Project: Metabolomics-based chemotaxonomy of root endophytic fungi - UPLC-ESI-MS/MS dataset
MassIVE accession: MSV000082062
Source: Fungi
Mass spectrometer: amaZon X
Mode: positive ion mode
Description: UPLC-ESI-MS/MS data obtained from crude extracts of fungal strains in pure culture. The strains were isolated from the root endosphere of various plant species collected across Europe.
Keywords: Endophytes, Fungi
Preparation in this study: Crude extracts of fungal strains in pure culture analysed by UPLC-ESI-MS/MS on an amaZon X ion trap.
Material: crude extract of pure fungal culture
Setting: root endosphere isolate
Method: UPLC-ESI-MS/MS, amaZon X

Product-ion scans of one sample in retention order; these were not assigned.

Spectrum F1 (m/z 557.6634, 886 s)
[280.1882,2365]; [301.2005,2743]; [371.2077,10000]; [484.4095,2562]; [511.2478,3544]; [515.3446,3794]
[522.2567,2665]; [526.0996,2338]; [538.4526,5765]; [539.2201,9046]; [540.2939,6255]; [541.3190,4781]
[555.2654,3785]; [555.4700,2536]

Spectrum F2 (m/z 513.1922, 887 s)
[255.1101,4575]; [256.1919,1445]; [283.2861,2888]; [327.1809,6562]; [328.2078,1655]; [457.2505,1364]
[458.1104,2515]; [477.2796,2617]; [493.3904,1504]; [494.3325,3582]; [495.3250,4316]; [496.3831,2357]
[505.1084,2568]; [511.3415,10000]

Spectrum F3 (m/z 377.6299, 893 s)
[129.1041,1104]; [157.1535,6206]; [159.1494,10000]; [171.0756,7949]; [172.1039,1897]; [183.1171,814]
[185.1255,1027]; [197.0960,3403]; [199.1217,941]; [211.1296,1852]; [251.1499,2078]; [253.1399,3235]
[254.1366,704]; [279.1262,717]

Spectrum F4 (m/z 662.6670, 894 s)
[218.0852,663]; [336.1536,6470]; [337.1445,1493]; [354.1486,884]; [405.2134,453]; [449.2516,3625]
[450.2552,674]; [489.3277,798]; [549.2308,10000]; [550.2699,3047]; [551.2172,1041]; [552.2422,327]
[607.2873,1437]; [645.4799,304]

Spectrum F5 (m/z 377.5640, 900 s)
[157.1284,4775]; [159.1177,4641]; [171.1167,4363]; [197.1128,3806]; [211.1494,1553]; [223.1357,1481]
[250.1315,1807]; [251.1595,5269]; [252.2140,1533]; [253.1793,3206]; [293.1794,7744]; [307.2160,2585]
[358.3228,10000]; [359.3173,3479]

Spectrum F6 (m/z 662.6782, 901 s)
[218.1455,486]; [336.1582,6055]; [337.1470,1429]; [354.2132,688]; [405.1812,623]; [449.2163,2883]
[450.1920,793]; [489.3535,1234]; [490.3619,329]; [549.2551,10000]; [550.2371,4509]; [551.2336,1515]
[552.2036,278]; [607.3096,887]

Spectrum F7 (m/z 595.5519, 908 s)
[255.1459,1938]; [256.1281,394]; [271.0917,833]; [272.1169,377]; [313.1547,10000]; [314.1249,550]
[315.1819,365]; [422.3274,425]; [450.4116,1838]; [451.3555,271]; [522.4098,471]; [576.5341,445]
[577.3314,361]; [593.4535,760]

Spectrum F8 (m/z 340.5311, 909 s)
[103.1288,4031]; [135.1784,8359]; [144.1325,3718]; [172.1971,5420]; [186.1792,7676]; [200.1414,3743]
[214.2008,10000]; [228.2913,7822]; [242.2299,7925]; [243.1010,4280]; [256.2485,7275]; [270.2170,7935]
[284.2149,6543]; [298.2222,5400]

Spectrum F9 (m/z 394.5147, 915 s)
[134.1223,7939]; [199.0574,819]; [211.1679,1022]; [251.1658,876]; [267.1939,1953]; [268.1682,10000]
[269.1468,3989]; [270.1503,681]; [283.1782,682]; [322.2337,1783]; [323.2325,4773]; [324.2339,804]
[335.2372,2076]; [375.3145,754]

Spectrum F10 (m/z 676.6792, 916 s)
[263.1539,1005]; [336.1535,6260]; [337.1967,1523]; [350.1587,2860]; [419.1453,2557]; [449.2922,1094]
[463.2733,2331]; [541.2920,2860]; [542.3142,1474]; [549.2299,5362]; [550.2378,1036]; [563.2538,10000]
[564.2148,2901]; [565.2051,1048]

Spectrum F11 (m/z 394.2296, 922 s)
[134.1043,563]; [199.0996,925]; [211.1020,877]; [213.1164,483]; [251.2044,896]; [267.1604,1981]
[268.1444,10000]; [269.1713,3464]; [270.1264,721]; [291.1583,514]; [309.1606,505]; [323.1956,476]
[335.2035,1487]; [336.2446,574]

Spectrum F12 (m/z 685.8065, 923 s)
[401.1162,685]; [405.2278,1432]; [639.8706,552]; [640.2928,10000]; [641.2999,4377]; [642.1750,1260]
[651.3298,599]; [667.3917,1127]; [668.3552,3101]; [668.9696,830]; [669.3268,1135]; [682.7408,559]
[683.2941,2031]; [683.5344,591]
